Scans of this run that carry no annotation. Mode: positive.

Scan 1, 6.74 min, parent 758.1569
#mass	RelativeIntensity [%]
124.998	3.2
184.074	100.0
185.076	5.5
696.552	2.6
734.565	2.2
740.598	2.9
755.588	2.7
755.618	3.6

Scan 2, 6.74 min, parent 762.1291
#mass	RelativeIntensity [%]
86.098	2.7
125.001	5.9
184.074	100.0
185.077	30.1
186.078	5.7
759.156	2.8

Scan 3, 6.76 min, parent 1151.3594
#mass	RelativeIntensity [%]
184.072	7.6
504.343	2.8
577.510	4.6
723.497	11.7
760.590	74.9
761.580	14.3
761.633	2.3
774.622	2.1
782.572	100.0
783.563	6.4
783.594	2.2
795.604	5.6
1151.353	53.7

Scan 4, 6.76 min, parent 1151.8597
#mass	RelativeIntensity [%]
184.076	10.0
577.520	5.3
710.603	6.6
723.475	5.6
728.609	3.7
760.586	84.6
761.589	58.5
762.605	3.7
782.565	100.0
783.578	46.9
794.611	9.9
795.605	8.0
796.620	21.0
1151.859	94.1

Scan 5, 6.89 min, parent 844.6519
#mass	RelativeIntensity [%]
184.074	12.4
659.599	14.5
703.566	15.7
786.603	100.0

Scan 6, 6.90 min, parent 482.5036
#mass	RelativeIntensity [%]
59.064	17.9
338.372	3.9
340.365	4.9
341.300	4.8
424.452	73.5
426.425	2.2
426.437	5.7
464.448	1.7
464.475	2.3
465.431	4.3
465.452	4.0
482.505	100.0

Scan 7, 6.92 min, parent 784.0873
#mass	RelativeIntensity [%]
86.097	5.6
146.983	5.1
184.072	100.0
185.077	5.7
578.502	12.9
579.529	5.8
600.496	7.2
600.523	12.5
601.514	16.9
603.547	5.9
604.557	7.4
724.491	42.6
725.508	23.4
782.578	5.0

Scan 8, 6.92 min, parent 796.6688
#mass	RelativeIntensity [%]
184.074	12.1
607.563	64.1
627.530	8.1
653.550	8.4
654.553	14.7
655.557	100.0
778.624	4.6
779.571	3.8

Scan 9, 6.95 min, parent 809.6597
#mass	RelativeIntensity [%]
125.000	2.6
184.073	100.0
604.540	3.5
626.520	16.6
749.515	2.2
750.520	21.7
791.644	3.6
807.012	2.2
807.056	2.2

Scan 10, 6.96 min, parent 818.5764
#mass	RelativeIntensity [%]
184.074	5.8
633.582	100.0
677.552	53.6
760.587	43.6
818.584	81.4

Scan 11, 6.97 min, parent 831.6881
#mass	RelativeIntensity [%]
184.074	9.8
467.357	1.2
568.576	1.4
603.533	22.3
633.636	1.8
646.587	7.6
651.637	2.5
669.667	1.6
744.556	22.9
772.591	1.3
774.579	1.8
813.662	1.2
813.691	1.5
831.679	100.0

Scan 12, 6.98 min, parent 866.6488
#mass	RelativeIntensity [%]
184.073	6.1
207.997	5.9
343.193	5.7
459.215	2.2
502.260	2.4
606.617	9.9
624.629	20.8
659.601	6.2
681.580	36.6
763.459	36.9
786.681	13.5
806.502	100.0
808.562	4.0
808.585	8.6

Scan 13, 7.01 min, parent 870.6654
#mass	RelativeIntensity [%]
184.074	11.6
685.615	50.6
812.619	100.0

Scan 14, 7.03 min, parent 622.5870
#mass	RelativeIntensity [%]
59.062	58.2
262.242	7.7
262.253	41.0
527.205	16.4
546.575	44.4
564.572	100.0
586.552	11.5
604.526	23.4
604.567	88.1
604.586	17.5
604.640	40.9
605.467	14.6
605.504	35.1
605.530	29.2

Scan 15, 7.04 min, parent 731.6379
#mass	RelativeIntensity [%]
184.075	100.0
284.299	4.9
285.300	4.5
313.280	10.0
340.396	10.9
341.398	11.9
514.440	5.1
550.556	11.5
551.497	5.8
551.561	67.8
568.565	12.4
569.571	97.9
713.606	7.2
714.574	3.0

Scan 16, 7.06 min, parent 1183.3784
#mass	RelativeIntensity [%]
289.147	13.9
937.108	10.6
993.651	10.5
1050.178	9.5
1087.678	8.6
1120.359	51.3
1120.692	55.5
1139.383	10.8
1139.686	6.6
1173.259	19.8
1173.771	9.9
1177.705	14.6
1178.039	16.0
1183.385	100.0

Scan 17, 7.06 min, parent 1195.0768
#mass	RelativeIntensity [%]
289.148	6.6
614.336	4.9
1050.693	5.4
1087.667	7.1
1120.694	33.2
1121.032	32.0
1173.790	5.1
1178.044	8.7
1178.367	6.6
1183.718	100.0
1184.056	99.0
1189.390	11.8
1189.728	10.8
1195.065	6.4

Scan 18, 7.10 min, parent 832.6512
#mass	RelativeIntensity [%]
184.073	17.1
246.086	2.2
535.522	2.4
633.575	3.2
647.605	3.7
649.517	5.8
670.664	2.2
747.611	4.1
773.500	6.6
773.529	2.3
774.597	100.0
832.654	16.2

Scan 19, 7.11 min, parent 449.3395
#mass	RelativeIntensity [%]
59.063	42.3
125.130	1.4
366.171	7.2
389.350	9.9
390.300	5.0
431.426	2.6
449.341	100.0

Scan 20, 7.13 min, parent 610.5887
#mass	RelativeIntensity [%]
59.063	24.1
252.267	1.3
264.269	8.4
282.281	0.9
328.324	0.5
516.507	0.6
534.524	5.4
552.538	0.5
562.558	1.6
574.557	4.2
575.501	1.3
592.565	13.6
608.638	0.7
610.587	100.0

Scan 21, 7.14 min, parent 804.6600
#mass	RelativeIntensity [%]
184.073	12.6
605.550	2.3
619.565	7.7
703.541	2.3
746.605	100.0

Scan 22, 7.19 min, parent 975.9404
#mass	RelativeIntensity [%]
264.269	4.6
338.376	8.3
382.409	6.1
424.416	100.0
516.511	2.6
534.527	41.7
552.535	14.4
975.939	30.0

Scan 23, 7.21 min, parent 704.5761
#mass	RelativeIntensity [%]
313.274	3.3
314.278	2.6
339.290	6.9
340.292	11.9
341.294	8.3
364.262	3.4
365.265	5.3
366.268	3.0
563.539	100.0

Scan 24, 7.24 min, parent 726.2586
#mass	RelativeIntensity [%]
339.291	100.0
363.292	25.0
388.258	82.6
390.278	5.2
567.517	12.5
583.536	12.7
585.519	69.8
585.544	19.0

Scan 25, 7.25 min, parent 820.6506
#mass	RelativeIntensity [%]
184.073	12.5
679.561	7.1
762.602	100.0
820.640	32.1

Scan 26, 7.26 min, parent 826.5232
#mass	RelativeIntensity [%]
184.075	6.2
441.212	5.7
628.596	3.1
646.616	11.7
664.625	20.1
723.462	2.7
766.504	100.0
767.511	7.5
808.656	13.2

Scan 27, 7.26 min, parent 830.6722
#mass	RelativeIntensity [%]
184.071	22.4
339.290	10.7
340.297	7.8
390.283	4.9
632.637	10.1
645.579	7.3
650.643	74.2
668.655	100.0
728.568	19.7
729.567	56.2
770.504	17.3
772.628	84.5
812.681	6.0
813.699	6.9

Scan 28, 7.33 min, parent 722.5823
#mass	RelativeIntensity [%]
579.531	12.0
580.537	15.3
581.541	100.0

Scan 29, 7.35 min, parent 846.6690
#mass	RelativeIntensity [%]
184.073	10.0
788.616	100.0
846.664	25.1

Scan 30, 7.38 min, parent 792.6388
#mass	RelativeIntensity [%]
184.073	10.3
185.076	2.6
186.078	2.6
594.589	1.2
595.584	5.2
605.552	0.9
606.551	1.4
607.557	7.4
612.590	2.0
613.596	10.7
651.535	5.0
734.571	1.9
775.649	11.1
792.633	100.0

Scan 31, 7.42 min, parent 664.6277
#mass	RelativeIntensity [%]
264.265	1.4
309.282	9.2
311.296	10.1
496.269	4.4
549.478	1.6
551.343	1.3
552.333	3.8
606.619	1.4
608.394	4.3
608.416	2.0
629.549	2.1
646.622	6.2
647.554	1.3
664.625	100.0

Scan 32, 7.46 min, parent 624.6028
#mass	RelativeIntensity [%]
59.063	11.5
250.255	1.5
252.265	1.8
264.269	9.1
282.284	1.3
342.347	1.5
353.263	2.5
353.278	1.9
547.470	1.2
548.542	1.7
576.572	3.4
588.569	9.4
606.585	30.5
624.603	100.0

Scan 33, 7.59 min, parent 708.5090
#mass	RelativeIntensity [%]
439.202	4.2
495.266	19.6
551.326	23.0
607.392	32.6
663.457	65.6
708.514	100.0

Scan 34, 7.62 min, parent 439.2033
#mass	RelativeIntensity [%]
215.028	1.4
251.047	1.1
327.081	45.9
379.411	1.2
383.143	32.1
397.433	1.8
439.205	100.0

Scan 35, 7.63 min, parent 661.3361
#mass	RelativeIntensity [%]
203.184	7.5
204.186	7.9
265.255	4.5
269.227	13.0
270.230	7.1
287.241	14.6
288.241	14.2
339.291	82.7
340.295	100.0
361.274	15.4
362.280	22.2
607.398	3.9
626.525	48.5
644.535	79.9

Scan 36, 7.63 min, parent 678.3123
#mass	RelativeIntensity [%]
89.062	10.1
241.204	12.5
551.338	28.3
563.496	25.4
563.549	25.4
580.513	51.6
580.553	12.9
607.393	26.4
661.430	31.0
661.451	34.4
661.475	26.6
663.437	17.2
663.461	100.0

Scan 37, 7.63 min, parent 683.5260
#mass	RelativeIntensity [%]
441.210	2.5
496.269	4.1
497.274	10.1
498.276	9.7
552.333	2.2
553.336	10.9
554.338	16.3
609.400	10.4
610.403	28.7
665.463	6.8
666.465	100.0

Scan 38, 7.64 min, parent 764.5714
#mass	RelativeIntensity [%]
102.129	27.0
184.074	1.8
495.265	5.2
551.330	7.0
607.392	12.5
663.455	41.3
764.574	100.0

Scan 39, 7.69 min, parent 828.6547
#mass	RelativeIntensity [%]
184.074	3.5
264.269	6.6
265.272	6.2
618.611	4.0
628.602	3.7
629.609	7.3
630.609	26.5
632.626	2.9
646.615	4.3
647.616	8.2
648.622	32.0
666.635	18.3
768.520	23.5
810.674	100.0

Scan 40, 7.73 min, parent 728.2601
#mass	RelativeIntensity [%]
292.299	4.3
305.282	3.4
337.275	5.7
339.290	100.0
390.279	44.9
392.284	3.4
462.300	4.1
587.539	43.4
686.443	4.4
687.444	16.6
687.464	6.4
710.590	6.2
726.226	3.5

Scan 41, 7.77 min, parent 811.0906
#mass	RelativeIntensity [%]
184.074	27.7
264.267	18.7
265.273	13.7
605.552	6.0
618.605	5.8
626.588	7.3
627.590	58.0
628.604	8.9
629.606	12.0
630.610	60.7
648.628	51.8
649.635	13.1
751.584	100.0
752.549	10.7

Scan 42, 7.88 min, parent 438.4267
#mass	RelativeIntensity [%]
71.052	2.5
254.277	4.7
282.311	13.9
282.323	3.7
282.343	3.7
310.337	10.4
310.361	2.6
312.325	3.9
338.381	100.0
368.385	14.8
368.402	2.8
378.125	7.9
378.419	16.5
396.418	31.6

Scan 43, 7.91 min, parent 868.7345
#mass	RelativeIntensity [%]
59.063	3.0
264.269	3.7
612.608	3.5
630.618	14.2
648.631	2.2
792.672	32.9
810.682	9.0
865.969	0.9
868.734	100.0

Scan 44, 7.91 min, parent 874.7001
#mass	RelativeIntensity [%]
184.073	3.7
689.644	100.0
816.651	40.0

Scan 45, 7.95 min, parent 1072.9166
#mass	RelativeIntensity [%]
410.471	100.0
608.407	2.2
663.446	2.5
664.448	12.1
665.463	10.1
681.485	3.1
682.490	2.5
722.670	2.9
723.649	5.3
1072.917	65.8

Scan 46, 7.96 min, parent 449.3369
#mass	RelativeIntensity [%]
59.062	57.5
414.328	2.8
449.340	100.0

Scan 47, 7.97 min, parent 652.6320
#mass	RelativeIntensity [%]
59.063	5.8
252.269	4.8
264.268	27.7
282.280	3.8
353.268	2.2
381.298	19.0
547.471	7.7
576.575	2.1
604.602	7.8
616.602	27.7
634.615	100.0
652.633	68.3

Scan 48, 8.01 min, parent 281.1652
#mass	RelativeIntensity [%]
121.029	3.5
122.032	3.6
123.035	3.1
149.023	58.8
150.027	90.7
151.028	100.0
205.083	2.9
206.089	9.2
207.092	19.0
281.162	24.7

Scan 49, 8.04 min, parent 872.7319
#mass	RelativeIntensity [%]
184.072	3.7
651.649	2.6
652.653	4.8
687.628	89.0
796.665	1.9
814.693	7.2
872.737	100.0

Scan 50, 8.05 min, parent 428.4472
#mass	RelativeIntensity [%]
88.115	1.6
102.126	1.2
185.116	1.2
282.311	1.5
296.325	2.5
308.333	3.5
310.343	22.0
326.338	2.1
327.010	2.1
368.404	1.1
372.384	53.9
377.283	1.1
382.408	4.5
428.446	100.0

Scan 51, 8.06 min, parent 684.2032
#mass	RelativeIntensity [%]
147.065	1.2
207.031	2.8
221.083	5.0
266.999	2.1
281.052	3.3
295.105	0.9
341.019	17.4
355.071	11.6
400.990	1.7
427.725	0.8
429.088	26.1
667.471	0.7
682.023	0.8
684.203	100.0

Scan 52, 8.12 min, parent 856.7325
#mass	RelativeIntensity [%]
59.063	2.9
184.072	2.9
264.269	3.1
600.607	3.0
618.619	11.8
636.627	2.0
694.672	0.7
780.673	27.0
796.552	0.6
798.682	8.2
838.704	0.6
856.730	100.0

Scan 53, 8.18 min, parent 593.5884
#mass	RelativeIntensity [%]
309.327	34.8
310.310	100.0
327.337	39.4
562.547	2.4
575.579	2.8
576.566	2.7

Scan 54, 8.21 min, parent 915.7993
#mass	RelativeIntensity [%]
88.113	3.9
184.072	1.1
264.267	1.3
618.612	0.7
630.619	3.6
632.621	1.0
648.629	7.6
651.649	0.8
810.682	25.3
815.680	1.2
828.691	6.1
856.674	0.9
857.684	13.6
915.794	100.0

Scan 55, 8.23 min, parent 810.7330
#mass	RelativeIntensity [%]
252.268	9.1
264.268	37.7
282.279	5.4
366.372	2.9
384.384	8.2
618.619	21.9
630.617	100.0
632.635	27.0
648.628	50.2
792.672	4.7
808.090	4.5

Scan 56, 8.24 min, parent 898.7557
#mass	RelativeIntensity [%]
478.364	2.6
508.545	5.8
508.578	6.8
630.619	3.7
648.627	2.9
655.622	4.8
713.648	24.0
779.611	11.6
810.682	9.6
811.681	2.6
815.703	5.8
837.677	5.4
838.686	100.0
840.652	5.8

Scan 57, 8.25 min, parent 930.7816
#mass	RelativeIntensity [%]
184.075	11.9
264.265	8.7
354.408	6.4
424.491	13.5
630.618	27.5
648.628	27.3
666.635	5.9
810.683	100.0
811.684	12.5
815.694	22.5
828.685	23.8
829.694	9.4
870.627	8.1
872.710	90.1

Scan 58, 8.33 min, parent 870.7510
#mass	RelativeIntensity [%]
59.064	3.4
184.074	8.1
264.269	4.5
614.623	4.6
632.635	17.2
650.644	3.0
794.688	39.3
812.699	11.8
867.959	1.7
870.741	100.0

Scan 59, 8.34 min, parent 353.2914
#mass	RelativeIntensity [%]
74.098	29.9
270.107	100.0
270.146	57.2

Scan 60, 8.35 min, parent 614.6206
#mass	RelativeIntensity [%]
264.269	44.8
313.275	42.3
327.289	15.7
341.306	42.0
579.535	100.0
597.546	7.0
614.618	82.7

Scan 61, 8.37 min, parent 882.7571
#mass	RelativeIntensity [%]
71.063	11.2
162.957	6.3
184.074	46.0
264.268	11.2
614.613	6.9
614.639	10.4
632.632	42.4
632.660	8.2
650.626	6.0
794.687	100.0
812.691	67.6
823.557	68.5
823.590	22.9
879.824	5.5

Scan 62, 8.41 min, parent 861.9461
#mass	RelativeIntensity [%]
354.410	100.0
508.546	3.2
676.635	9.0
826.708	10.0
844.715	6.4
861.948	36.9

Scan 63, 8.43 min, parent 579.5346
#mass	RelativeIntensity [%]
239.241	1.8
284.296	7.5
296.294	1.6
301.141	76.0
579.532	100.0

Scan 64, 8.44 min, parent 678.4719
#mass	RelativeIntensity [%]
133.088	20.1
291.233	25.1
341.303	25.7
355.409	17.5
363.293	26.5
620.622	19.3
642.636	27.4
643.577	29.4
660.622	27.0
660.652	72.4
660.671	100.0
660.705	38.4
661.468	45.2
661.592	27.9

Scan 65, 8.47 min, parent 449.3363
#mass	RelativeIntensity [%]
59.064	45.2
355.418	8.2
428.329	1.6
428.829	2.0
449.339	100.0

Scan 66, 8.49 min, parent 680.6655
#mass	RelativeIntensity [%]
354.410	2.4
381.301	8.7
383.316	21.5
407.317	31.6
409.330	11.7
439.201	4.8
495.265	19.9
551.327	22.0
575.503	37.2
607.390	33.8
662.643	3.3
663.454	100.0
680.665	12.6

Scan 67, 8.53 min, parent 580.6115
#mass	RelativeIntensity [%]
59.064	5.2
268.303	4.7
284.296	2.0
286.306	1.5
301.140	15.9
302.144	17.9
340.354	1.0
354.411	1.5
522.559	42.2
524.550	1.8
548.583	3.8
562.590	6.4
563.572	3.2
580.609	100.0

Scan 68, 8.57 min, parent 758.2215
#mass	RelativeIntensity [%]
147.068	1.7
184.075	1.7
207.029	1.4
221.085	2.6
281.049	14.9
295.101	1.0
326.967	1.8
341.018	6.9
355.071	4.1
415.037	6.0
420.320	1.0
429.086	7.3
503.109	11.8
758.223	100.0

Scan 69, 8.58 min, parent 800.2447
#mass	RelativeIntensity [%]
184.074	2.0
522.592	100.0
602.594	2.1
638.640	3.8
659.617	2.6
782.647	6.6
782.700	2.5
800.252	35.0

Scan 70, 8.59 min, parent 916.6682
#mass	RelativeIntensity [%]
184.073	1.7
733.613	6.8
814.696	0.8
821.471	1.3
829.544	0.6
829.706	1.1
834.674	0.8
840.739	0.6
856.626	0.6
857.605	7.6
858.696	19.5
881.581	0.6
913.753	0.5
916.678	100.0

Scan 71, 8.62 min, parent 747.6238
#mass	RelativeIntensity [%]
59.063	27.3
184.076	44.5
354.411	84.4
355.410	100.0
356.421	57.3
356.442	17.3
357.403	10.8
357.430	16.9
605.565	12.7
606.547	93.9
630.604	23.1
630.634	11.5
646.644	8.8
649.511	8.8

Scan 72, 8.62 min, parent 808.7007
#mass	RelativeIntensity [%]
164.008	1.9
184.074	1.5
252.266	1.2
264.269	11.9
301.139	1.4
616.660	1.2
628.638	8.3
630.664	1.2
645.618	3.1
646.642	2.2
667.592	2.8
749.495	1.1
765.577	23.7
808.695	100.0

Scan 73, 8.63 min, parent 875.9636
#mass	RelativeIntensity [%]
354.410	45.3
689.647	9.2
690.650	100.0
817.719	3.1
840.723	6.1
858.733	5.8
875.963	13.5

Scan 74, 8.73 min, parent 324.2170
#mass	RelativeIntensity [%]
88.117	2.7
97.071	1.9
113.066	9.1
126.116	3.2
127.090	2.1
131.071	3.3
149.023	43.4
205.084	20.0
222.967	5.7
223.106	10.7
279.159	41.7
307.164	6.7
307.233	2.5
324.220	100.0

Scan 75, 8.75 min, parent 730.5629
#mass	RelativeIntensity [%]
294.317	4.1
307.300	4.5
339.290	100.0
340.393	13.1
341.299	4.2
391.281	3.1
392.293	47.3
451.509	4.2
452.486	30.8
452.518	10.4
462.311	3.6
589.558	35.3
632.620	3.1
712.551	4.6

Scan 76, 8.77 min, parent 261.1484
#mass	RelativeIntensity [%]
98.975	100.0
99.980	26.9
139.999	56.5
150.065	6.2
158.996	9.5
159.034	25.4
159.998	50.9
160.033	25.4
200.963	21.4
201.023	7.1
244.138	23.6

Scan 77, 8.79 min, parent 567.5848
#mass	RelativeIntensity [%]
254.299	3.0
270.272	7.5
282.317	7.8
289.110	2.3
298.308	10.0
509.558	2.5
511.539	2.5
520.544	22.8
520.570	9.3
549.517	2.6
549.582	23.9
550.530	4.5
550.563	8.3
567.588	100.0

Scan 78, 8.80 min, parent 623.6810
#mass	RelativeIntensity [%]
88.113	14.5
536.576	100.0
623.680	21.7

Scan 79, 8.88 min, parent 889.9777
#mass	RelativeIntensity [%]
354.410	100.0
536.585	3.1
689.656	4.6
690.651	10.7
704.639	3.2
704.675	6.1
831.679	7.8
854.740	4.7
872.711	13.7
889.980	34.3

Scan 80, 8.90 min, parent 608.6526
#mass	RelativeIntensity [%]
268.299	75.9
286.310	10.8
340.358	28.5
521.549	5.2
550.590	13.3
590.620	100.0
606.701	2.9

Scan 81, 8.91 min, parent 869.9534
#mass	RelativeIntensity [%]
184.074	29.6
663.633	7.9
664.669	5.0
686.600	6.1
686.631	16.7
764.708	100.0
810.607	40.2
811.619	6.3
844.662	11.2
844.690	21.1
845.706	4.9
865.725	4.9
866.626	4.9
866.670	27.8

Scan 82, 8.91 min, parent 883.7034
#mass	RelativeIntensity [%]
184.073	12.0
689.642	2.3
711.625	6.9
835.623	11.8
872.710	100.0
873.715	9.3
883.692	35.7

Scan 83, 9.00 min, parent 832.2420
#mass	RelativeIntensity [%]
184.073	1.3
221.085	3.8
267.002	1.6
281.052	7.3
341.021	2.7
355.071	21.6
415.038	3.0
429.088	4.2
503.108	3.6
577.128	2.0
647.597	1.4
690.649	10.2
691.650	18.2
832.243	100.0

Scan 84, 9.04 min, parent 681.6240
#mass	RelativeIntensity [%]
132.139	3.4
440.211	2.4
495.268	5.5
496.272	11.9
551.330	4.5
552.333	15.5
607.386	2.1
608.395	24.3
664.457	100.0
681.625	59.7

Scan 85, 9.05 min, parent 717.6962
#mass	RelativeIntensity [%]
59.064	3.1
184.073	18.2
602.534	2.4
659.616	1.5
659.648	1.7
700.600	73.7
717.690	100.0

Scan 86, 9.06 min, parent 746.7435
#mass	RelativeIntensity [%]
88.113	9.0
184.073	80.4
339.291	10.6
354.414	21.3
355.414	40.0
356.416	15.0
468.508	16.2
575.497	6.7
605.549	88.9
631.564	18.1
659.648	13.5
659.680	6.2
688.697	16.1
746.753	100.0

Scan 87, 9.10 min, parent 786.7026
#mass	RelativeIntensity [%]
88.114	23.7
184.074	100.0
392.287	12.8
395.348	14.2
489.397	20.8
491.419	14.9
508.579	60.3
597.476	6.8
599.496	6.8
601.504	7.8
601.528	8.5
645.628	11.1
699.590	10.5
784.108	5.5

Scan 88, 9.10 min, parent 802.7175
#mass	RelativeIntensity [%]
184.073	6.7
412.452	100.0
661.619	9.3
687.622	7.4
802.712	24.1

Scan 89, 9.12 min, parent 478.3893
#mass	RelativeIntensity [%]
88.114	100.0
478.390	86.8

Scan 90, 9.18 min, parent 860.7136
#mass	RelativeIntensity [%]
184.073	8.7
397.378	2.5
575.505	0.9
587.475	0.9
589.482	1.4
675.628	29.4
719.670	1.5
719.695	1.5
843.709	0.7
860.709	100.0

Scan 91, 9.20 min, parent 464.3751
#mass	RelativeIntensity [%]
73.081	2.8
74.098	57.1
88.114	5.0
102.121	5.0
149.020	6.0
343.006	6.1
382.407	2.4
446.300	3.5
447.115	7.0
464.378	100.0

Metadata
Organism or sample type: Mus musculus
Sample: material: dorsal root ganglia; time: 24 weeks of age; treatment: control diet; strain: C57BL/6
Data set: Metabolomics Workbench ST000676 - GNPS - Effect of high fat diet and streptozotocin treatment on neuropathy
